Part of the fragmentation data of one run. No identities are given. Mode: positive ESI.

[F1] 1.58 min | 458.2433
peak_mz = [456.3191, 361.6783, 361.1855, 360.6862, 356.1857, 262.1253, 261.1225, 244.1252, 242.1493, 240.1311, 217.1174, 204.1017, 203.0989, 198.1250, 197.1247, 154.0672, 136.0698, 129.0971, 107.0416, 100.0696, 86.0882, 84.0734];
abundance = [0.072, 0.034, 0.086, 0.229, 0.042, 0.119, 1.000, 0.108, 0.037, 0.046, 0.091, 0.043, 0.277, 0.038, 0.435, 0.042, 0.144, 0.141, 0.074, 0.040, 0.152, 0.067];

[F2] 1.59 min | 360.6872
peak_mz = [360.6881, 317.1019, 312.1613, 303.1542, 289.1575, 289.1030, 253.1303, 248.1592, 239.1452, 235.1203, 226.1159, 199.1807, 178.1324, 176.1143, 129.0979, 116.0646, 110.0649, 102.0471, 93.0383, 84.0729, 84.0359, 83.0537];
abundance = [1.000, 0.214, 0.107, 0.119, 0.109, 0.103, 0.090, 0.086, 0.101, 0.189, 0.092, 0.150, 0.092, 0.240, 0.710, 0.873, 0.725, 0.092, 0.099, 0.246, 0.236, 0.129];

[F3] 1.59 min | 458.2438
peak_mz = [458.2385, 456.3237, 361.1836, 360.6889, 356.1889, 341.2556, 323.2409, 262.1313, 261.1215, 244.1293, 239.1501, 217.1182, 203.1011, 197.1597, 197.1270, 169.1289, 154.0685, 129.0961, 116.0633, 113.0636, 86.0888, 84.0729];
abundance = [0.132, 0.382, 0.287, 0.742, 0.143, 0.203, 0.179, 0.141, 1.000, 0.302, 0.141, 0.132, 0.691, 0.179, 0.605, 0.157, 0.199, 0.347, 0.219, 0.146, 0.649, 0.252];

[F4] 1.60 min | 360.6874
peak_mz = [360.6873, 352.1797, 333.0621, 317.1055, 303.1548, 290.1480, 289.1586, 253.1254, 251.1449, 239.1439, 227.1777, 226.1131, 199.1822, 199.0977, 189.1227, 176.1154, 129.0970, 117.0708, 116.0642, 110.0640, 86.0900, 84.0733];
abundance = [0.853, 0.047, 0.039, 0.051, 0.097, 0.038, 0.286, 0.044, 0.037, 0.078, 0.049, 0.058, 0.070, 0.040, 0.053, 0.039, 0.272, 0.049, 1.000, 0.409, 0.114, 0.067];

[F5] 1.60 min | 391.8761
peak_mz = [382.1902, 354.1796, 339.1013, 258.1591, 245.1283, 244.1267, 231.1002, 217.1146, 199.1273, 198.1298, 197.1242, 169.1302, 168.9924, 166.0474, 154.0684, 147.0688, 130.0460, 129.0969, 120.0749, 98.0537, 86.0861, 84.0729];
abundance = [0.137, 0.142, 0.128, 0.104, 0.128, 0.342, 0.092, 0.231, 0.116, 0.096, 1.000, 0.233, 0.081, 0.087, 0.128, 0.122, 0.105, 0.320, 0.128, 0.083, 0.113, 0.503];

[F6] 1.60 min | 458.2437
peak_mz = [456.3156, 449.7321, 373.1726, 361.6935, 361.1854, 360.6880, 356.1839, 341.2501, 261.1214, 245.0808, 234.1376, 204.1038, 203.0999, 197.1266, 183.1456, 129.0965, 116.0655, 111.0840, 110.0642, 101.1001, 86.0876, 84.0723];
abundance = [0.544, 0.125, 0.231, 0.157, 0.231, 1.000, 0.137, 0.263, 0.588, 0.104, 0.135, 0.222, 0.942, 0.429, 0.137, 0.581, 0.337, 0.140, 0.186, 0.340, 0.499, 0.475];

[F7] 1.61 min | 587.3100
peak_mz = [587.3130, 537.2811, 479.2538, 474.2282, 465.2769, 457.2486, 430.7034, 411.1878, 344.0954, 341.2489, 341.0841, 315.1068, 309.1414, 301.0098, 299.1820, 225.1216, 222.0792, 217.1154, 199.1032, 191.0805, 123.0449, 84.0724];
abundance = [1.000, 0.147, 0.184, 0.104, 0.110, 0.117, 0.134, 0.117, 0.097, 0.120, 0.114, 0.130, 0.107, 0.097, 0.100, 0.107, 0.097, 0.779, 0.097, 0.104, 0.110, 0.351];

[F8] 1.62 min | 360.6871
peak_mz = [360.6878, 355.1701, 312.1611, 303.1596, 289.1569, 253.1273, 251.1467, 242.1900, 239.1372, 209.0920, 190.1299, 189.1260, 176.1126, 157.0922, 156.0746, 129.0972, 117.0695, 116.0651, 110.0642, 86.0910, 84.0729, 84.0369];
abundance = [0.880, 0.085, 0.088, 0.078, 0.494, 0.062, 0.128, 0.054, 0.073, 0.047, 0.059, 0.055, 0.081, 0.055, 0.051, 0.210, 0.054, 1.000, 0.807, 0.069, 0.191, 0.064];

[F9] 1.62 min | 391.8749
peak_mz = [371.1941, 309.1370, 245.1299, 244.1252, 218.1202, 217.1202, 199.1052, 197.1254, 195.1113, 180.1001, 167.1103, 147.0725, 132.0682, 130.0597, 130.0455, 129.0956, 120.0737, 110.0645, 101.0661, 86.0877, 84.0735, 84.0373];
abundance = [0.203, 0.215, 0.231, 0.748, 0.219, 0.521, 0.207, 0.868, 0.186, 0.223, 0.231, 0.182, 0.215, 0.211, 0.269, 0.488, 0.269, 0.211, 0.186, 0.872, 1.000, 0.310];

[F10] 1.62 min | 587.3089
peak_mz = [587.3073, 578.8027, 569.1758, 527.7747, 465.7798, 456.7435, 436.6801, 401.1264, 395.1433, 353.6752, 242.1521, 217.1178, 203.0974, 195.1101, 191.0776, 185.1262, 157.0953, 154.9868, 153.0639, 129.1004, 104.0518, 84.0722];
abundance = [1.000, 0.079, 0.073, 0.075, 0.082, 0.146, 0.077, 0.077, 0.097, 0.071, 0.079, 0.594, 0.073, 0.097, 0.073, 0.073, 0.088, 0.082, 0.082, 0.124, 0.091, 0.161];

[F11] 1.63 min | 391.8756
peak_mz = [380.1916, 357.2101, 349.1832, 312.1819, 272.8167, 245.1227, 244.1265, 243.0950, 231.0980, 218.1076, 217.1149, 197.1264, 140.0640, 132.0756, 130.0603, 129.0972, 129.0658, 120.0721, 102.0490, 86.0890, 85.0451, 84.0716];
abundance = [0.173, 0.152, 0.124, 0.088, 0.106, 0.113, 0.263, 0.111, 0.113, 0.115, 0.512, 0.127, 0.090, 0.094, 0.106, 0.504, 0.085, 0.085, 0.230, 0.219, 0.085, 1.000];

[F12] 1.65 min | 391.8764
peak_mz = [385.8763, 381.2220, 372.1800, 335.6897, 331.6638, 328.1896, 310.1351, 259.0890, 245.1298, 244.1254, 218.1246, 217.1165, 205.0834, 199.1029, 167.1235, 147.0705, 136.0364, 129.0962, 120.0750, 102.0478, 86.0872, 84.0729];
abundance = [0.249, 0.144, 0.183, 0.144, 0.175, 0.249, 0.240, 0.148, 0.341, 0.982, 0.197, 0.899, 0.153, 0.245, 0.148, 0.371, 0.197, 0.520, 1.000, 0.197, 0.664, 0.716];

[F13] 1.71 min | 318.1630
peak_mz = [300.1678, 286.1650, 277.1523, 255.1137, 246.1706, 244.1616, 227.9203, 199.1131, 173.1223, 171.0941, 169.1087, 159.1179, 142.0801, 136.0655, 130.0430, 129.0961, 118.0817, 105.0665, 100.0696, 86.0905, 85.0594, 84.0743];
abundance = [0.139, 0.349, 0.149, 0.214, 0.125, 0.288, 0.135, 0.142, 0.619, 1.000, 0.117, 0.121, 0.224, 0.139, 0.292, 0.125, 0.121, 0.121, 0.125, 0.171, 0.128, 0.142];

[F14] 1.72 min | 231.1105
peak_mz = [231.1133, 214.0799, 204.0301, 188.0659, 171.0502, 170.0959, 168.0783, 167.0699, 165.0943, 159.0949, 158.0912, 157.9486, 157.0833, 146.0586, 144.0764, 143.0662, 138.0166, 132.0666, 130.0535, 130.0345, 126.0258, 115.0499];
abundance = [0.674, 0.477, 0.115, 0.141, 0.095, 0.102, 0.079, 0.191, 0.105, 0.079, 1.000, 0.089, 0.234, 0.155, 0.082, 0.253, 0.079, 0.079, 0.161, 0.115, 0.109, 0.099];

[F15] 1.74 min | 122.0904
peak_mz = [122.0888, 106.0676, 105.0634, 103.0357, 88.0151];
abundance = [0.261, 0.107, 1.000, 0.035, 0.035];

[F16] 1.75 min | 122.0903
peak_mz = [122.0898, 106.0632, 105.0631];
abundance = [0.288, 0.042, 1.000];

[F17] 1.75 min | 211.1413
peak_mz = [211.1406, 185.0773, 183.1469, 166.0953, 162.1026, 161.0616, 155.1456, 154.0707, 153.0624, 152.0620, 138.1228, 128.0779, 127.0817, 125.9835, 125.0112, 124.0701, 122.0602, 120.0371, 98.0509, 90.8973, 86.0878, 84.9551];
abundance = [1.000, 0.044, 0.115, 0.047, 0.059, 0.054, 0.066, 0.037, 0.051, 0.052, 0.052, 0.044, 0.047, 0.042, 0.040, 0.044, 0.034, 0.047, 0.054, 0.039, 0.138, 0.034];

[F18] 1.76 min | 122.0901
peak_mz = [122.0887, 113.9509, 108.9512, 106.0642, 105.0628, 103.0452, 95.0428];
abundance = [0.129, 0.044, 0.022, 0.061, 1.000, 0.022, 0.036];

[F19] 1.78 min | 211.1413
peak_mz = [211.1427, 202.9926, 195.0740, 194.1120, 192.1363, 184.1479, 183.1476, 167.9469, 165.0555, 163.9249, 162.0024, 156.0023, 138.1239, 135.0912, 130.9640, 127.0786, 120.0696, 110.0642, 98.0520, 95.0804, 86.0812];
abundance = [1.000, 0.014, 0.015, 0.016, 0.009, 0.023, 0.107, 0.017, 0.012, 0.015, 0.021, 0.024, 0.052, 0.021, 0.016, 0.016, 0.018, 0.020, 0.068, 0.017, 0.030];

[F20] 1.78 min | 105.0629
peak_mz = [105.0639, 103.0454, 79.0449];
abundance = [1.000, 0.175, 0.104];

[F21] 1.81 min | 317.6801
peak_mz = [317.6844, 300.1654, 295.1681, 292.1622, 286.1647, 253.1594, 244.1620, 244.1250, 227.0995, 199.1109, 173.1244, 147.0723, 137.0728, 136.0696, 130.0452, 129.0968, 125.0657, 119.0423, 102.0483, 91.0476, 84.0720, 84.0366];
abundance = [0.104, 0.072, 0.096, 0.185, 0.472, 0.087, 0.257, 0.458, 0.236, 0.177, 0.100, 0.068, 0.076, 1.000, 0.174, 0.472, 0.072, 0.143, 0.112, 0.108, 0.260, 0.209];

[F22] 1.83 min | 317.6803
peak_mz = [317.6806, 309.1670, 295.1696, 292.1643, 286.1633, 275.1380, 244.1605, 244.1266, 227.1006, 199.1121, 148.0538, 147.0711, 147.0396, 137.0712, 136.0705, 130.0447, 129.0971, 119.0432, 102.0469, 91.0475, 84.0723, 84.0353];
abundance = [0.070, 0.077, 0.090, 0.183, 0.299, 0.068, 0.095, 0.537, 0.251, 0.067, 0.061, 0.217, 0.076, 0.090, 1.000, 0.168, 0.573, 0.135, 0.085, 0.109, 0.206, 0.164];

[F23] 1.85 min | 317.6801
peak_mz = [309.1667, 292.1635, 286.1633, 275.1372, 256.1650, 253.1582, 245.1300, 244.1633, 244.1263, 227.1001, 159.1091, 148.0539, 147.0714, 147.0388, 136.0697, 130.0449, 129.0962, 119.0417, 102.0475, 91.0457, 84.0723, 84.0361];
abundance = [0.102, 0.179, 0.235, 0.071, 0.125, 0.075, 0.122, 0.122, 0.596, 0.197, 0.072, 0.097, 0.185, 0.124, 1.000, 0.208, 0.521, 0.111, 0.107, 0.118, 0.174, 0.146];

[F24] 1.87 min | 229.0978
peak_mz = [229.0970, 224.9889, 219.0148, 216.0876, 212.1063, 212.0342, 207.0202, 204.9572, 201.1176, 187.9541, 182.0950, 181.9476, 181.0930, 153.0985, 146.0524, 141.1000, 136.9475, 125.0650, 116.0662, 98.9802, 84.0801, 84.0321];
abundance = [0.540, 0.027, 0.021, 0.034, 0.026, 0.043, 0.035, 0.028, 0.041, 0.026, 0.055, 0.021, 1.000, 0.297, 0.026, 0.046, 0.025, 0.363, 0.028, 0.031, 0.028, 0.050];

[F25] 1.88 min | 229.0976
peak_mz = [229.0968, 183.1429, 182.0970, 181.0933, 163.9364, 153.0954, 153.0612, 125.0654, 104.0457];
abundance = [0.468, 0.028, 0.068, 1.000, 0.020, 0.095, 0.039, 0.192, 0.043];

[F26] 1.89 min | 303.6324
peak_mz = [274.1371, 268.1772, 231.0960, 205.0857, 203.1001, 192.0775, 191.0690, 188.0659, 185.1263, 173.0037, 170.0551, 158.0710, 157.1317, 139.1331, 132.0821, 130.0573, 123.0224, 102.0471, 101.0962, 86.0886, 84.0327, 76.0298];
abundance = [0.103, 0.113, 0.234, 0.092, 0.450, 0.110, 0.103, 0.131, 0.277, 0.092, 0.124, 0.160, 0.422, 0.128, 0.099, 0.408, 0.103, 0.131, 0.096, 1.000, 0.103, 0.099];

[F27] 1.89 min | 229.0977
peak_mz = [229.0967, 182.0973, 181.0935, 153.0978, 126.0676, 125.0647, 104.0441, 86.0869];
abundance = [0.521, 0.094, 1.000, 0.067, 0.031, 0.176, 0.023, 0.031];

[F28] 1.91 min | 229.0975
peak_mz = [229.0965, 182.0961, 181.9455, 181.0934, 153.0957, 153.0606, 125.0647, 84.0364];
abundance = [0.494, 0.049, 0.022, 1.000, 0.036, 0.035, 0.201, 0.031];

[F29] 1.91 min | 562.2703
peak_mz = [562.2762, 544.2468, 449.1847, 441.5014, 430.2452, 429.2337, 411.2631, 348.1354, 317.1484, 314.2027, 296.1968, 249.0705, 215.1353, 215.1009, 201.1193, 197.1244, 187.1392, 187.1051, 173.1247, 142.1138, 134.0373, 86.0884];
abundance = [0.892, 0.209, 0.223, 0.181, 0.219, 0.279, 0.338, 0.645, 0.160, 0.286, 1.000, 0.272, 0.780, 0.383, 0.261, 0.359, 0.564, 0.251, 0.868, 0.237, 0.418, 0.938];

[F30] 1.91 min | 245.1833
peak_mz = [245.1814, 229.0841, 228.1489, 226.1280, 204.1265, 200.1468, 199.1757, 196.0517, 174.1152, 154.0751, 132.0893, 130.0761, 129.0995, 129.0590, 128.0868, 120.0766, 93.0376, 91.0463, 87.0938, 86.0879];
abundance = [0.160, 0.029, 0.056, 0.102, 0.053, 0.056, 0.063, 0.048, 0.077, 0.051, 0.099, 0.075, 0.041, 0.041, 0.039, 0.203, 0.046, 0.063, 0.063, 1.000];

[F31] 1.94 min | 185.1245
peak_mz = [185.1242, 163.9386, 157.9669, 157.1292, 157.0269, 153.0444, 152.9798, 146.0367, 142.0775, 142.0230, 140.1006, 136.9319, 132.9525, 127.8888, 113.0304, 112.1068, 112.0691, 111.0231, 110.9526, 98.0641, 86.1087, 86.0886];
abundance = [1.000, 0.031, 0.023, 0.119, 0.024, 0.028, 0.034, 0.018, 0.019, 0.018, 0.087, 0.026, 0.029, 0.021, 0.017, 0.128, 0.022, 0.029, 0.021, 0.028, 0.016, 0.382];

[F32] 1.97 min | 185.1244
peak_mz = [185.1253, 180.0505, 169.1188, 158.1304, 157.1292, 144.9770, 143.9530, 141.0937, 140.1004, 114.9594, 114.0717, 112.1045, 111.0633, 108.9096, 107.0791, 87.0587, 86.0876, 84.0331];
abundance = [1.000, 0.043, 0.037, 0.033, 0.079, 0.016, 0.052, 0.025, 0.091, 0.024, 0.042, 0.152, 0.022, 0.046, 0.026, 0.045, 0.403, 0.035];

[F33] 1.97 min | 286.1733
peak_mz = [281.1388, 245.1253, 243.1050, 236.1316, 235.1193, 228.1676, 221.1018, 217.0709, 199.1107, 198.1217, 171.9643, 171.1128, 144.1191, 143.1155, 129.0941, 120.0759, 116.0640, 111.0813, 110.0642, 86.0884, 84.0723, 83.0532];
abundance = [0.141, 0.075, 0.081, 0.075, 0.084, 0.086, 0.104, 0.098, 0.086, 0.075, 0.092, 0.147, 0.098, 0.320, 0.118, 0.084, 1.000, 0.092, 0.311, 0.366, 0.147, 0.098];

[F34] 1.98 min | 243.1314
peak_mz = [226.1245, 225.1250, 215.1233, 207.1031, 198.1259, 197.1247, 197.0965, 184.1036, 174.9897, 173.0073, 167.0348, 155.0726, 141.0639, 129.1010, 120.0713, 116.0654, 102.0378, 96.0739, 87.9675, 86.0884, 84.0506, 84.0350];
abundance = [0.113, 0.801, 0.086, 0.073, 0.179, 1.000, 0.066, 0.073, 0.080, 0.063, 0.100, 0.106, 0.060, 0.080, 0.136, 0.086, 0.116, 0.140, 0.083, 0.817, 0.106, 0.379];

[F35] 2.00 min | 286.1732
peak_mz = [280.9902, 264.0941, 226.1079, 220.1036, 189.0716, 189.0365, 181.0795, 176.1128, 174.0405, 171.1073, 168.0575, 149.1038, 144.1158, 143.1125, 129.1003, 117.0675, 116.0634, 110.0650, 86.0893, 84.0729, 84.0377, 83.0532];
abundance = [0.053, 0.055, 0.065, 0.082, 0.055, 0.061, 0.053, 0.130, 0.056, 0.084, 0.053, 0.063, 0.077, 0.449, 0.089, 0.060, 1.000, 0.324, 0.329, 0.087, 0.164, 0.084];

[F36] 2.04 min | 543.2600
peak_mz = [543.2670, 437.2241, 428.1776, 425.7251, 396.2152, 375.1632, 374.1616, 373.1596, 356.1344, 355.1440, 332.1369, 276.1100, 259.0773, 258.0963, 245.1210, 244.1200, 226.1088, 143.1069, 130.0415, 115.0761, 86.0864];
abundance = [0.064, 0.021, 0.021, 0.021, 0.022, 0.034, 0.151, 1.000, 0.088, 0.021, 0.029, 0.030, 0.033, 0.055, 0.024, 0.189, 0.127, 0.033, 0.029, 0.064, 0.032];

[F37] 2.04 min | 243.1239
peak_mz = [232.0111, 228.0880, 226.1193, 225.1154, 207.1054, 205.0254, 202.9530, 197.1206, 181.0897, 176.9638, 156.0694, 150.1002, 144.0790, 141.0896, 132.0888, 132.0479, 127.9922, 120.0691, 103.0413, 86.0859];
abundance = [0.076, 0.062, 0.069, 0.107, 0.083, 0.097, 0.100, 1.000, 0.069, 0.090, 0.059, 0.072, 0.076, 0.097, 0.076, 0.110, 0.052, 0.128, 0.059, 0.807];

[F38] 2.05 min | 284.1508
peak_mz = [253.1163, 251.1309, 246.1033, 242.1314, 226.1043, 210.1028, 207.1382, 181.0556, 171.1005, 166.0542, 143.1079, 129.0916, 128.0933, 124.0746, 116.0589, 110.0594, 110.0290, 101.0591, 93.0336, 88.0295, 86.0850, 84.0320];
abundance = [0.088, 0.034, 0.042, 0.043, 0.054, 0.034, 0.052, 0.042, 0.147, 0.037, 0.310, 0.065, 0.045, 0.051, 1.000, 0.283, 0.035, 0.040, 0.047, 0.036, 0.447, 0.104];

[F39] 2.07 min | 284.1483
peak_mz = [255.1293, 235.1033, 226.1002, 223.1419, 197.1186, 179.1205, 176.1054, 167.0692, 142.1000, 141.0944, 139.0387, 133.0532, 129.0905, 117.0614, 116.0575, 110.0569, 101.0570, 95.0469, 86.0834, 84.0690, 84.0319, 83.0489];
abundance = [0.096, 0.135, 0.164, 0.140, 0.137, 0.102, 0.281, 0.161, 0.091, 0.129, 0.167, 0.135, 0.246, 0.091, 0.947, 0.962, 0.137, 0.184, 1.000, 0.211, 0.298, 0.126];

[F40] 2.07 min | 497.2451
peak_mz = [343.1829, 313.1186, 268.1429, 250.1499, 240.1564, 231.1038, 230.0984, 223.0977, 159.0620, 155.0667, 133.0456, 130.0370, 127.0732, 115.0752, 86.0829, 84.0321];
abundance = [0.045, 0.032, 0.025, 0.049, 0.048, 0.071, 1.000, 0.021, 0.021, 0.183, 0.029, 0.025, 0.164, 0.030, 0.024, 0.026];

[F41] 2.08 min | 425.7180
peak_mz = [425.7145, 409.1997, 392.1881, 360.1842, 354.1572, 253.1136, 251.1317, 242.1369, 241.0851, 229.1314, 227.1608, 224.0220, 203.0879, 190.1150, 136.0623, 129.0860, 128.1025, 116.0583, 115.0745, 86.0840, 84.0664, 84.0315];
abundance = [0.627, 0.150, 0.177, 0.255, 0.164, 0.159, 0.155, 0.241, 0.191, 0.150, 0.268, 0.155, 1.000, 0.150, 0.300, 0.150, 0.164, 0.427, 0.159, 0.591, 0.159, 0.150];

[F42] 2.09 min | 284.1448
peak_mz = [280.1333, 251.1299, 245.1223, 181.0636, 176.1022, 171.1002, 156.0621, 143.1040, 137.0569, 129.0866, 116.0553, 111.0609, 110.0591, 101.0581, 88.0228, 86.0818, 84.0653, 84.0486, 84.0318, 83.1086, 83.0468, 81.0386];
abundance = [0.065, 0.061, 0.067, 0.075, 0.274, 0.151, 0.080, 0.255, 0.061, 0.366, 0.647, 0.107, 0.383, 0.140, 0.121, 1.000, 0.119, 0.096, 0.259, 0.059, 0.079, 0.056];

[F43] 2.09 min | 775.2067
peak_mz = [775.2083, 678.2421, 677.2355, 658.1315, 431.1250, 417.1723, 330.0932, 282.0890, 272.1074, 264.0766, 261.0689, 256.0752, 254.0975, 233.0775, 229.1013, 199.0574, 181.0530, 171.0626, 153.0531, 143.0681, 104.0390, 102.0411];
abundance = [1.000, 0.097, 0.284, 0.163, 0.151, 0.124, 0.139, 0.111, 0.074, 0.129, 0.115, 0.075, 0.211, 0.075, 0.068, 0.078, 0.074, 0.091, 0.118, 0.094, 0.129, 0.076];

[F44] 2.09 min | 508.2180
peak_mz = [508.2188, 490.2170, 437.1831, 420.1794, 419.1777, 391.1813, 340.1763, 329.1510, 314.1497, 310.1563, 228.1024, 227.0981, 218.0760, 169.0840, 141.0539, 138.0521, 111.0565, 110.0583, 102.0426, 86.0831, 84.0664, 83.0472];
abundance = [1.000, 0.027, 0.042, 0.036, 0.089, 0.044, 0.022, 0.019, 0.028, 0.046, 0.024, 0.138, 0.017, 0.020, 0.018, 0.023, 0.032, 0.414, 0.019, 0.098, 0.017, 0.053];

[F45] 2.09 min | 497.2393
peak_mz = [497.2344, 365.1891, 268.1426, 240.1483, 231.0998, 230.0965, 213.0703, 155.0654, 133.0463, 127.0726, 102.0409, 86.0831, 84.0305];
abundance = [0.093, 0.022, 0.031, 0.058, 0.073, 1.000, 0.028, 0.219, 0.040, 0.153, 0.022, 0.025, 0.022];

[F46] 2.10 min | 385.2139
peak_mz = [385.2136, 311.1908, 310.1912, 287.1548, 286.1529, 277.1201, 261.0704, 213.1298, 211.1234, 198.1105, 197.1090, 189.1063, 188.0641, 186.1068, 183.1311, 169.1171, 141.0869, 127.0735, 111.0590, 110.0566, 98.0450, 86.0818];
abundance = [0.745, 0.038, 0.143, 0.091, 1.000, 0.026, 0.032, 0.028, 0.091, 0.035, 0.286, 0.126, 0.027, 0.047, 0.244, 0.157, 0.036, 0.025, 0.029, 0.058, 0.031, 0.150];

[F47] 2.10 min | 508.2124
peak_mz = [508.2130, 506.2148, 505.2052, 463.2007, 437.1888, 420.1765, 419.1680, 403.1657, 391.1764, 314.1518, 310.1494, 261.0972, 228.0954, 227.0944, 226.1046, 209.0822, 197.1107, 181.0945, 166.0478, 141.0889, 110.0564, 86.0810];
abundance = [1.000, 0.018, 0.018, 0.019, 0.028, 0.023, 0.087, 0.018, 0.068, 0.049, 0.025, 0.030, 0.030, 0.187, 0.021, 0.029, 0.037, 0.025, 0.027, 0.024, 0.361, 0.071];

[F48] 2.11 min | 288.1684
peak_mz = [286.1538, 231.1561, 217.0587, 195.0967, 175.0864, 171.0971, 157.0792, 144.1051, 143.1009, 136.0587, 132.0860, 130.0906, 130.0478, 129.0861, 128.0923, 120.0634, 118.0739, 117.0573, 116.0516, 87.0882, 86.0820, 84.0301];
abundance = [0.124, 0.108, 0.166, 0.117, 0.156, 0.290, 0.485, 0.122, 0.246, 0.094, 0.143, 0.188, 0.437, 1.000, 0.218, 0.140, 0.147, 0.103, 0.113, 0.115, 0.786, 0.131];

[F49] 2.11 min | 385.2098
peak_mz = [385.2102, 310.1844, 287.1510, 286.1497, 211.1216, 198.1117, 197.1084, 189.1032, 186.1025, 183.1299, 169.1151, 86.0812];
abundance = [0.944, 0.111, 0.128, 1.000, 0.165, 0.040, 0.396, 0.131, 0.027, 0.094, 0.197, 0.137];

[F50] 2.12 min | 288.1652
peak_mz = [288.1613, 260.1738, 217.1143, 212.1157, 189.1157, 175.0893, 174.0755, 172.0998, 171.0936, 159.0906, 157.0776, 143.0990, 142.0706, 132.0857, 130.0480, 129.0851, 128.0903, 120.0633, 118.0699, 116.0519, 87.0829, 86.0807];
abundance = [0.109, 0.039, 0.096, 0.048, 0.039, 0.139, 0.039, 0.093, 0.155, 0.040, 0.161, 0.159, 0.043, 0.160, 0.111, 0.700, 0.047, 0.067, 0.208, 0.104, 0.101, 1.000];

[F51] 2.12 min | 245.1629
peak_mz = [245.1640, 226.1048, 217.1226, 207.1379, 199.1656, 181.0946, 172.0830, 165.0164, 154.0570, 152.9772, 132.0842, 131.0488, 130.0397, 129.0844, 120.0618, 115.0760, 109.0639, 101.0910, 98.0458, 87.0852, 86.0805, 84.0257];
abundance = [0.217, 0.024, 0.022, 0.030, 0.033, 0.024, 0.029, 0.026, 0.026, 0.041, 0.032, 0.025, 0.055, 0.061, 0.049, 0.034, 0.053, 0.026, 0.030, 0.062, 1.000, 0.050];

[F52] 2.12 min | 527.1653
peak_mz = [527.1677, 430.1957, 429.1953, 428.1089, 411.1892, 396.0798, 330.1356, 313.1215, 312.1271, 299.0719, 266.1246, 229.0995, 204.0821, 203.0828, 201.1025, 183.0944, 183.0625, 173.1075, 155.0995, 102.0374, 86.0805, 84.0272];
abundance = [0.542, 0.176, 0.760, 0.259, 0.110, 0.199, 0.139, 0.087, 0.217, 0.469, 0.261, 0.229, 0.090, 0.099, 1.000, 0.298, 0.124, 0.113, 0.139, 0.207, 0.143, 0.089];

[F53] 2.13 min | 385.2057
peak_mz = [385.2057, 310.1805, 287.1483, 286.1462, 282.1848, 212.1226, 211.1211, 198.1124, 197.1057, 189.1028, 183.1268, 170.1127, 169.1126, 126.0355, 98.0443, 86.0803];
abundance = [0.623, 0.114, 0.109, 1.000, 0.021, 0.028, 0.140, 0.031, 0.347, 0.076, 0.119, 0.028, 0.182, 0.031, 0.024, 0.127];

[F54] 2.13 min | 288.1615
peak_mz = [288.1606, 245.0990, 176.0891, 175.0863, 171.0914, 143.0972, 136.0551, 132.0826, 130.0453, 129.0839, 120.0520, 118.0676, 117.0590, 116.0537, 87.0844, 86.0799, 84.0295];
abundance = [0.079, 0.029, 0.031, 0.189, 0.266, 0.056, 0.021, 0.023, 0.030, 0.155, 0.025, 0.125, 0.025, 0.045, 0.039, 1.000, 0.049];

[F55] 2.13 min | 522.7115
peak_mz = [522.7099, 513.7080, 472.1942, 392.1886, 391.6826, 356.1521, 333.1143, 332.1108, 314.1049, 242.1236, 240.1068, 239.1239, 235.0662, 225.0989, 185.0690, 157.0780, 148.0410, 131.1005, 129.0841, 86.0799, 84.0640, 84.0274];
abundance = [0.232, 0.105, 0.171, 0.085, 0.135, 0.179, 0.167, 1.000, 0.099, 0.263, 0.121, 0.106, 0.228, 0.110, 0.179, 0.130, 0.242, 0.155, 0.302, 0.803, 0.230, 0.087];

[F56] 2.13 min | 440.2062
peak_mz = [440.2054, 343.1609, 328.1389, 327.1335, 326.1309, 325.1526, 230.0874, 227.0769, 213.1012, 213.0614, 212.0779, 211.1218, 197.1048, 196.0359, 184.0843, 183.1261, 171.0558, 167.0573, 125.0521, 116.0527, 87.0381, 86.0799];
abundance = [1.000, 0.118, 0.125, 0.537, 0.203, 0.284, 0.171, 0.130, 0.133, 0.333, 0.578, 0.270, 0.105, 0.512, 0.105, 0.150, 0.214, 0.182, 0.106, 0.100, 0.103, 0.181];

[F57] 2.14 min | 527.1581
peak_mz = [527.1618, 430.1957, 429.1898, 428.1024, 411.1771, 334.1171, 333.1124, 332.1133, 299.0699, 235.0680, 229.0936, 227.0407, 203.0778, 202.1040, 201.0996, 183.0906, 173.1073, 155.0991, 129.0833, 87.0830, 86.0803, 84.0653];
abundance = [0.694, 0.174, 0.764, 0.211, 0.191, 0.228, 0.177, 0.202, 0.343, 0.345, 0.449, 0.183, 0.199, 0.188, 0.801, 0.354, 0.171, 0.202, 0.893, 0.312, 1.000, 0.489];

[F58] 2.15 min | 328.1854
peak_mz = [326.1695, 303.0389, 271.1374, 229.1251, 217.0931, 214.1402, 213.1335, 211.1171, 195.0873, 186.1442, 185.1404, 185.0654, 184.1276, 183.1259, 167.0934, 133.0432, 129.0808, 117.0515, 116.0512, 114.0709, 87.0819, 86.0788];
abundance = [0.058, 0.026, 0.054, 0.104, 0.027, 0.039, 0.397, 0.273, 0.043, 0.100, 0.699, 0.022, 0.068, 0.212, 0.021, 0.034, 0.026, 0.033, 1.000, 0.022, 0.030, 0.498];

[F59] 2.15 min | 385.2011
peak_mz = [385.1996, 383.1825, 363.1349, 315.1135, 310.1759, 296.1213, 287.1466, 286.1430, 266.0889, 259.1048, 229.1251, 217.0909, 211.1167, 198.1062, 197.1024, 189.0985, 183.1248, 169.1106, 155.0640, 110.0524, 86.0780, 84.0262];
abundance = [0.788, 0.069, 0.167, 0.069, 0.059, 0.048, 0.103, 1.000, 0.095, 0.053, 0.124, 0.064, 0.172, 0.084, 0.240, 0.135, 0.186, 0.118, 0.084, 0.166, 0.113, 0.082];

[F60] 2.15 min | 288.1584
peak_mz = [288.1591, 246.1064, 243.1019, 175.0843, 171.0898, 143.0985, 129.0795, 120.0611, 118.0639, 116.0513, 109.0525, 87.0827, 86.0791, 84.0637, 84.0252];
abundance = [0.049, 0.022, 0.021, 0.167, 0.113, 0.040, 0.046, 0.113, 0.029, 0.114, 0.020, 0.036, 1.000, 0.059, 0.030];

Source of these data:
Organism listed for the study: Homo sapiens
MS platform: maXis
Study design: Culture supernatant extracts of human microbiome project bacterial isolates were profiled by LC-MS. Isolates were grown aerobically or anaerobically in different media (BHI, RCM, TSB), with blanks and QC included.
Strain: Actinomyces gerencseriae F0344
Extract: SPE, 100% methanol elution
Method: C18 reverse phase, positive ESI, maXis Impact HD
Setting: aerobic
Medium: tryptic soy broth
Material: culture supernatant
Data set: HMP cultures full set
Keywords: bacteria, cultures, gut
